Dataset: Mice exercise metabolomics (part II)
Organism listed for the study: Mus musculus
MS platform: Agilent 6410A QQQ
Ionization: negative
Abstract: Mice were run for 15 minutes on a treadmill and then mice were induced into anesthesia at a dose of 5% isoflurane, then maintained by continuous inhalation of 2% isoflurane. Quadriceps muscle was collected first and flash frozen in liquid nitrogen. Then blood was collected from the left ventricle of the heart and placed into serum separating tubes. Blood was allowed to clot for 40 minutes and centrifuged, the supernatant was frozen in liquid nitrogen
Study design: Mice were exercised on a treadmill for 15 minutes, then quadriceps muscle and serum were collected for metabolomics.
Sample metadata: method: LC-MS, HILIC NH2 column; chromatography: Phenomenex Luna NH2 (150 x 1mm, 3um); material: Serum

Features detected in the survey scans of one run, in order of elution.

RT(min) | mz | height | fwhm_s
27.26 | 136.898 | 9.0e2 | 24
27.26 | 515.287 | 9.0e2 | 30
27.28 | 339.042 | 1.6e3 | 43
27.28 | 221.849 | 1.0e3 | 35
27.30 | 208.077 | 1.8e3 | 48
27.30 | 155.952 | 1.1e3 | 8
27.30 | 199.175 | 9.4e2 | 6
27.30 | 129.098 | 9.4e2 | 14
27.31 | 250.988 | 1.2e3 | 37
27.31 | 271.163 | 1.2e3 | 14
27.31 | 174.064 | 9.8e2 | 31
27.33 | 325.025 | 2.3e3 | 28
27.33 | 227.209 | 1.4e3 | 10
27.33 | 314.910 | 1.0e3 | 12
27.35 | 176.054 | 2.7e3 | 24
27.35 | 115.083 | 1.1e3 | 22
27.35 | 289.916 | 9.7e2 | 24
27.35 | 331.114 | 9.7e2 | 8
27.36 | 196.913 | 1.2e3 | 6
27.38 | 212.936 | 1.0e3 | 62
27.40 | 173.966 | 1.7e3 | 8
27.40 | 199.179 | 1.0e3 | 5
27.40 | 195.042 | 9.8e2 | 16
27.43 | 261.063 | 2.5e3 | 12
27.43 | 193.062 | 1.5e3 | 11
27.43 | 195.819 | 1.3e3 | 30
27.43 | 327.025 | 1.2e3 | 5
27.45 | 177.046 | 1.2e3 | 6
27.46 | 174.960 | 2.0e3 | 7
27.46 | 255.828 | 1.8e3 | 24
27.46 | 173.962 | 1.7e3 | 7
27.46 | 143.111 | 1.2e3 | 7
27.46 | 199.174 | 1.1e3 | 7
27.46 | 192.074 | 9.2e2 | 34
27.48 | 233.929 | 3.2e3 | 7
27.48 | 194.914 | 2.9e3 | 37
27.48 | 136.941 | 2.6e3 | 35
27.48 | 287.919 | 2.6e3 | 75
27.48 | 265.153 | 2.0e3 | 7
27.48 | 235.190 | 1.9e3 | 24
27.48 | 214.921 | 1.8e3 | 11
27.48 | 248.048 | 1.4e3 | 21
27.50 | 461.288 | 9.4e2 | 10
27.50 | 259.822 | 9.2e2 | 40
27.51 | 366.892 | 1.3e3 | 43
27.53 | 249.041 | 3.8e3 | 7
27.53 | 332.921 | 9.6e2 | 45
27.53 | 447.275 | 8.7e2 | 16
27.56 | 336.904 | 2.4e3 | 35
27.58 | 265.158 | 1.6e3 | 7
27.60 | 233.930 | 3.0e3 | 15
27.60 | 299.825 | 1.1e3 | 50
27.61 | 209.940 | 2.2e3 | 49
27.61 | 274.056 | 1.4e3 | 17
27.61 | 335.909 | 9.0e2 | 36
27.63 | 339.038 | 1.7e3 | 24
27.65 | 214.920 | 1.6e3 | 74
27.66 | 194.911 | 3.1e3 | 29
27.66 | 193.059 | 1.6e3 | 29
27.66 | 177.046 | 1.2e3 | 14
27.66 | 311.912 | 1.1e3 | 19
27.66 | 635.359 | 1.0e3 | 35
27.66 | 290.911 | 9.0e2 | 18
27.66 | 331.113 | 8.8e2 | 8
27.68 | 417.078 | 1.3e3 | 85
27.70 | 234.927 | 3.5e3 | 29
27.70 | 261.061 | 2.7e3 | 25
27.70 | 250.986 | 1.2e3 | 22
27.70 | 289.913 | 1.0e3 | 11
27.70 | 211.936 | 1.0e3 | 22
27.71 | 157.130 | 2.2e3 | 54
27.73 | 219.852 | 1.3e3 | 50
27.76 | 314.912 | 1.1e3 | 33
27.76 | 330.978 | 1.0e3 | 10
27.76 | 280.991 | 9.1e2 | 16
27.78 | 176.051 | 2.3e3 | 22
27.78 | 197.813 | 1.4e3 | 34
27.78 | 195.819 | 1.3e3 | 19
27.78 | 271.165 | 1.0e3 | 14
27.80 | 119.032 | 2.8e3 | 21
27.83 | 255.825 | 1.9e3 | 10
27.83 | 171.143 | 1.5e3 | 29
27.83 | 199.810 | 8.7e2 | 18
27.85 | 233.932 | 3.2e3 | 14
27.85 | 248.052 | 1.6e3 | 31
27.86 | 143.114 | 1.4e3 | 46
27.86 | 197.812 | 1.2e3 | 12
27.88 | 258.930 | 3.2e3 | 13
27.88 | 330.985 | 1.2e3 | 10
27.88 | 489.282 | 1.1e3 | 18
27.90 | 327.021 | 1.2e3 | 28
27.91 | 234.931 | 2.4e3 | 16
27.91 | 272.895 | 1.3e3 | 12
27.91 | 268.909 | 1.2e3 | 20
27.91 | 174.067 | 1.0e3 | 39
27.93 | 265.153 | 2.2e3 | 23
27.93 | 209.074 | 1.1e3 | 12
27.95 | 489.290 | 9.3e2 | 14
27.96 | 199.180 | 9.9e2 | 12
27.98 | 283.272 | 2.9e3 | 14
27.98 | 119.036 | 2.4e3 | 18
28.01 | 297.829 | 1.3e3 | 40
28.01 | 263.065 | 1.1e3 | 11
28.03 | 325.027 | 2.2e3 | 37
28.03 | 193.064 | 1.6e3 | 12
28.03 | 310.911 | 1.6e3 | 16
28.03 | 196.909 | 1.5e3 | 104
28.05 | 312.918 | 2.5e3 | 7
28.05 | 336.908 | 2.3e3 | 12
28.05 | 292.899 | 1.8e3 | 19
28.05 | 174.966 | 1.5e3 | 9
28.06 | 121.038 | 9.2e2 | 10
28.08 | 339.042 | 1.5e3 | 20
28.08 | 177.049 | 1.2e3 | 19
28.10 | 261.064 | 3.1e3 | 30
28.10 | 311.912 | 1.0e3 | 17
28.11 | 345.097 | 1.1e3 | 35
28.11 | 250.987 | 1.1e3 | 18
28.13 | 234.926 | 2.5e3 | 8
28.13 | 366.892 | 1.0e3 | 21
28.13 | 433.296 | 9.0e2 | 44
28.15 | 176.053 | 2.5e3 | 23
28.15 | 195.820 | 1.1e3 | 9
28.16 | 209.937 | 2.3e3 | 9
28.16 | 174.958 | 1.5e3 | 10
28.16 | 219.850 | 1.1e3 | 56
28.16 | 211.940 | 1.0e3 | 9
28.18 | 233.929 | 2.9e3 | 25
28.18 | 325.022 | 2.0e3 | 6
28.18 | 171.145 | 1.6e3 | 64
28.21 | 256.240 | 1.1e3 | 8
28.21 | 330.978 | 9.8e2 | 18
28.21 | 174.064 | 9.3e2 | 18
28.21 | 116.966 | 9.2e2 | 12
28.23 | 136.941 | 2.2e3 | 54
28.23 | 312.913 | 2.1e3 | 48
28.23 | 235.185 | 1.6e3 | 9
28.23 | 310.907 | 1.4e3 | 77
28.23 | 487.286 | 1.3e3 | 30
28.25 | 136.944 | 1.9e3 | 13
28.25 | 212.936 | 8.7e2 | 20
28.26 | 249.044 | 4.4e3 | 43
28.26 | 255.828 | 1.5e3 | 60
28.26 | 250.985 | 9.2e2 | 7
28.28 | 336.903 | 2.1e3 | 138
28.28 | 173.963 | 1.4e3 | 64
28.28 | 726.001 | 1.0e3 | 15
28.28 | 289.917 | 9.5e2 | 39
28.30 | 235.188 | 1.5e3 | 20
28.30 | 115.081 | 1.1e3 | 22
28.30 | 211.939 | 8.9e2 | 18
28.31 | 234.930 | 2.4e3 | 11
28.31 | 287.917 | 1.9e3 | 60
28.36 | 209.940 | 1.9e3 | 63
28.36 | 195.819 | 1.4e3 | 10
28.36 | 257.825 | 1.3e3 | 25
28.38 | 177.046 | 1.3e3 | 18
28.40 | 174.960 | 1.7e3 | 36
28.40 | 199.175 | 1.3e3 | 43
28.43 | 271.093 | 1.1e3 | 33
28.45 | 193.058 | 1.5e3 | 22
28.45 | 289.913 | 9.2e2 | 12
28.48 | 325.023 | 2.3e3 | 12
28.50 | 256.241 | 1.2e3 | 29
28.50 | 314.910 | 1.0e3 | 37
28.51 | 263.060 | 1.4e3 | 15
28.51 | 121.034 | 9.1e2 | 53
28.53 | 177.046 | 1.5e3 | 31
28.53 | 174.963 | 1.3e3 | 12
28.53 | 257.823 | 1.3e3 | 59
28.53 | 345.093 | 1.1e3 | 16
28.53 | 211.936 | 9.2e2 | 32
28.55 | 290.912 | 8.7e2 | 16
28.56 | 208.076 | 2.5e3 | 42
28.58 | 726.502 | 9.3e2 | 35
28.58 | 174.064 | 9.1e2 | 21
28.60 | 248.050 | 1.6e3 | 32
28.63 | 209.071 | 1.3e3 | 54
28.65 | 280.991 | 1.2e3 | 60
28.66 | 134.900 | 2.1e3 | 88
28.68 | 157.129 | 2.5e3 | 28
28.68 | 265.153 | 2.3e3 | 56
28.70 | 288.914 | 4.3e3 | 93
28.70 | 234.928 | 2.2e3 | 30
28.70 | 235.186 | 1.5e3 | 36
28.71 | 115.082 | 1.2e3 | 19
28.75 | 194.914 | 3.0e3 | 9
28.75 | 214.922 | 1.1e3 | 17
28.80 | 292.897 | 1.9e3 | 35
28.80 | 227.207 | 1.8e3 | 30
28.80 | 724.488 | 1.4e3 | 47
28.81 | 176.051 | 2.6e3 | 44
28.81 | 327.026 | 1.0e3 | 13
28.83 | 364.897 | 1.2e3 | 9
28.83 | 174.066 | 8.8e2 | 23
28.85 | 725.496 | 1.7e3 | 48
28.86 | 272.889 | 1.8e3 | 50
28.88 | 285.106 | 2.8e3 | 135
28.88 | 289.913 | 8.6e2 | 18
28.90 | 199.176 | 1.5e3 | 43
28.91 | 143.112 | 1.8e3 | 57
28.93 | 257.931 | 9.1e2 | 50
28.95 | 194.912 | 3.7e3 | 66
28.95 | 982.997 | 1.7e3 | 116
28.95 | 253.024 | 8.7e2 | 12
29.00 | 256.241 | 1.2e3 | 13
29.00 | 724.991 | 1.1e3 | 102
29.00 | 268.910 | 9.8e2 | 13
29.01 | 312.916 | 2.0e3 | 8
29.03 | 326.032 | 1.0e3 | 6
29.03 | 712.487 | 9.1e2 | 120
29.05 | 724.489 | 1.1e3 | 75
29.06 | 293.182 | 9.9e2 | 56
29.08 | 193.060 | 2.1e3 | 27
29.08 | 263.061 | 1.4e3 | 32
29.08 | 255.825 | 1.0e3 | 9
29.08 | 487.293 | 9.1e2 | 11
29.10 | 283.270 | 3.2e3 | 70
29.10 | 234.926 | 2.0e3 | 68
29.10 | 174.959 | 1.3e3 | 37
29.10 | 129.097 | 9.0e2 | 30
29.10 | 225.086 | 9.0e2 | 11
29.11 | 248.053 | 1.4e3 | 8
29.11 | 177.048 | 1.3e3 | 9
29.13 | 241.220 | 8.8e2 | 75
29.16 | 195.816 | 1.4e3 | 48
29.16 | 250.986 | 1.1e3 | 46
29.16 | 230.990 | 1.0e3 | 28
29.18 | 274.057 | 1.6e3 | 70
29.18 | 121.034 | 9.8e2 | 13
29.20 | 194.910 | 3.3e3 | 25
29.21 | 115.080 | 1.3e3 | 36
29.21 | 280.989 | 1.1e3 | 12
29.23 | 312.912 | 2.2e3 | 29
29.23 | 136.940 | 1.6e3 | 35
29.23 | 196.907 | 9.5e2 | 13
29.25 | 256.241 | 1.3e3 | 12
29.28 | 193.058 | 2.3e3 | 30
29.28 | 214.919 | 9.8e2 | 25
29.30 | 209.069 | 1.2e3 | 31
29.30 | 59.018 | 1.1e3 | 143
29.31 | 265.152 | 2.4e3 | 16
29.31 | 725.998 | 1.5e3 | 146
29.35 | 275.107 | 8.9e2 | 9
29.36 | 280.991 | 1.0e3 | 9
29.38 | 134.900 | 2.0e3 | 55
29.38 | 327.025 | 9.0e2 | 24
29.40 | 287.913 | 1.4e3 | 8
29.40 | 173.960 | 1.2e3 | 10
29.43 | 263.060 | 1.1e3 | 8
29.43 | 280.989 | 8.8e2 | 7
29.45 | 197.813 | 1.6e3 | 109
29.45 | 329.095 | 1.0e3 | 17
29.45 | 262.070 | 8.9e2 | 40
29.46 | 196.911 | 9.0e2 | 9
29.48 | 258.925 | 2.8e3 | 61
29.50 | 227.206 | 1.8e3 | 67
29.50 | 214.917 | 9.0e2 | 38
29.51 | 176.049 | 2.8e3 | 29
29.51 | 725.495 | 2.0e3 | 130
29.53 | 194.910 | 3.1e3 | 54
29.53 | 261.063 | 3.0e3 | 16
29.53 | 196.907 | 9.1e2 | 10
29.55 | 265.152 | 2.7e3 | 59
29.55 | 263.057 | 1.4e3 | 17
29.55 | 255.825 | 1.0e3 | 65
29.55 | 173.961 | 1.0e3 | 9
29.56 | 193.060 | 1.8e3 | 7
29.56 | 272.888 | 1.7e3 | 35
29.56 | 744.955 | 1.0e3 | 210
29.58 | 325.024 | 2.2e3 | 77
29.58 | 233.927 | 1.8e3 | 10
29.58 | 136.940 | 1.7e3 | 56
29.58 | 263.061 | 1.5e3 | 20
29.58 | 235.188 | 1.4e3 | 15
29.58 | 314.914 | 1.0e3 | 8
29.60 | 208.075 | 2.4e3 | 9
29.61 | 211.937 | 9.6e2 | 10
29.61 | 316.069 | 9.6e2 | 13
29.65 | 134.897 | 1.8e3 | 9
29.65 | 380.980 | 8.9e2 | 64
29.66 | 345.093 | 1.0e3 | 29
29.68 | 193.062 | 1.8e3 | 6
29.68 | 196.909 | 1.1e3 | 24
29.71 | 171.143 | 2.0e3 | 36
29.71 | 235.184 | 1.4e3 | 45
29.71 | 280.993 | 9.5e2 | 15
29.71 | 130.996 | 9.1e2 | 55
29.73 | 339.039 | 1.5e3 | 105
29.73 | 209.074 | 1.3e3 | 23
29.73 | 115.084 | 1.2e3 | 7
29.75 | 209.938 | 1.7e3 | 63
29.75 | 287.917 | 1.7e3 | 64
29.75 | 195.910 | 1.0e3 | 20
29.75 | 136.896 | 9.3e2 | 32
29.78 | 233.927 | 2.1e3 | 44
29.78 | 310.905 | 1.1e3 | 31
29.78 | 174.960 | 1.0e3 | 10
29.81 | 726.501 | 1.0e3 | 87
29.83 | 1040.039 | 1.2e3 | 202
29.85 | 330.920 | 1.5e3 | 14
29.85 | 332.920 | 8.9e2 | 38
29.86 | 285.104 | 3.0e3 | 40
29.88 | 176.049 | 2.7e3 | 56
29.88 | 230.991 | 1.6e3 | 16
29.90 | 261.060 | 3.6e3 | 43
29.90 | 271.089 | 1.0e3 | 31
29.90 | 330.975 | 9.6e2 | 16
29.93 | 341.030 | 8.9e2 | 7
29.95 | 174.958 | 1.2e3 | 32
29.96 | 115.080 | 1.5e3 | 21
29.96 | 330.981 | 9.9e2 | 36
29.98 | 193.057 | 2.3e3 | 38
29.98 | 694.960 | 1.1e3 | 121
29.98 | 314.909 | 1.1e3 | 25
30.00 | 209.070 | 1.2e3 | 38
30.01 | 195.814 | 1.5e3 | 54
30.03 | 364.892 | 1.3e3 | 49
30.05 | 250.983 | 1.0e3 | 53
30.10 | 283.268 | 3.3e3 | 65
30.10 | 326.032 | 8.9e2 | 52
30.11 | 339.039 | 1.3e3 | 21
30.11 | 1033.988 | 1.1e3 | 50
30.11 | 275.110 | 1.0e3 | 53
30.13 | 248.048 | 2.1e3 | 80
30.15 | 327.020 | 9.1e2 | 25
30.16 | 982.997 | 1.8e3 | 40
30.16 | 115.079 | 1.5e3 | 18
30.16 | 257.927 | 9.4e2 | 28
30.16 | 316.066 | 9.3e2 | 22
30.18 | 288.912 | 3.6e3 | 18
30.20 | 274.056 | 1.7e3 | 52
30.20 | 339.036 | 1.6e3 | 32
30.20 | 177.045 | 1.4e3 | 17
30.20 | 345.093 | 1.2e3 | 32
30.20 | 230.988 | 8.9e2 | 9
30.21 | 129.094 | 8.9e2 | 24
30.23 | 134.898 | 1.8e3 | 39
30.23 | 197.811 | 1.7e3 | 31
30.23 | 256.240 | 1.4e3 | 66
30.25 | 233.930 | 1.7e3 | 8
30.26 | 325.024 | 2.1e3 | 32
30.26 | 330.923 | 1.4e3 | 23
30.28 | 312.912 | 1.9e3 | 50
30.28 | 327.018 | 1.0e3 | 6
30.30 | 285.105 | 3.1e3 | 21
30.31 | 234.927 | 1.7e3 | 9
30.31 | 230.991 | 9.4e2 | 10
30.31 | 214.919 | 9.4e2 | 9
30.31 | 160.844 | 8.9e2 | 26
30.33 | 157.127 | 2.8e3 | 107
30.33 | 208.076 | 2.5e3 | 44
30.35 | 171.141 | 1.6e3 | 17
30.35 | 263.057 | 1.5e3 | 35
30.35 | 173.960 | 1.4e3 | 33
30.35 | 196.905 | 9.0e2 | 4
30.36 | 195.908 | 9.1e2 | 27
30.38 | 967.000 | 2.6e3 | 111
30.38 | 234.924 | 1.6e3 | 7
30.38 | 1031.980 | 9.9e2 | 6
30.40 | 364.892 | 1.4e3 | 11
30.43 | 285.111 | 3.2e3 | 5
30.43 | 119.030 | 1.9e3 | 5
30.43 | 171.149 | 1.6e3 | 5
30.43 | 143.119 | 1.4e3 | 5
30.43 | 227.212 | 1.3e3 | 5
30.43 | 272.895 | 1.2e3 | 5
30.43 | 115.086 | 1.2e3 | 5
30.43 | 174.966 | 9.8e2 | 5
30.46 | 136.945 | 1.3e3 | 5
30.46 | 59.022 | 1.0e3 | 5
30.46 | 195.820 | 8.6e2 | 5
30.48 | 197.819 | 1.1e3 | 5
30.48 | 726.511 | 9.4e2 | 6
30.51 | 417.080 | 1.4e3 | 9
30.53 | 982.995 | 2.6e3 | 8
30.53 | 958.973 | 2.1e3 | 97
30.53 | 171.142 | 1.9e3 | 91
30.53 | 248.046 | 1.6e3 | 20
30.53 | 364.892 | 1.4e3 | 24
30.53 | 1031.975 | 9.7e2 | 4
30.55 | 283.266 | 2.8e3 | 7
30.55 | 258.923 | 2.7e3 | 7
30.56 | 272.887 | 1.3e3 | 5
30.58 | 310.905 | 9.3e2 | 21
30.61 | 285.102 | 3.1e3 | 7
30.61 | 326.029 | 9.3e2 | 7
30.63 | 115.079 | 1.4e3 | 15
30.63 | 314.910 | 9.5e2 | 33
30.65 | 325.023 | 2.0e3 | 33
30.65 | 263.057 | 1.5e3 | 18
30.66 | 195.813 | 1.2e3 | 15
30.71 | 180.996 | 1.0e3 | 6
30.73 | 177.044 | 1.3e3 | 8
30.73 | 265.152 | 1.3e3 | 65
30.73 | 345.094 | 1.2e3 | 23
30.73 | 250.984 | 9.6e2 | 29
30.75 | 234.926 | 1.7e3 | 82
30.75 | 197.814 | 1.6e3 | 8
30.75 | 265.150 | 1.3e3 | 13
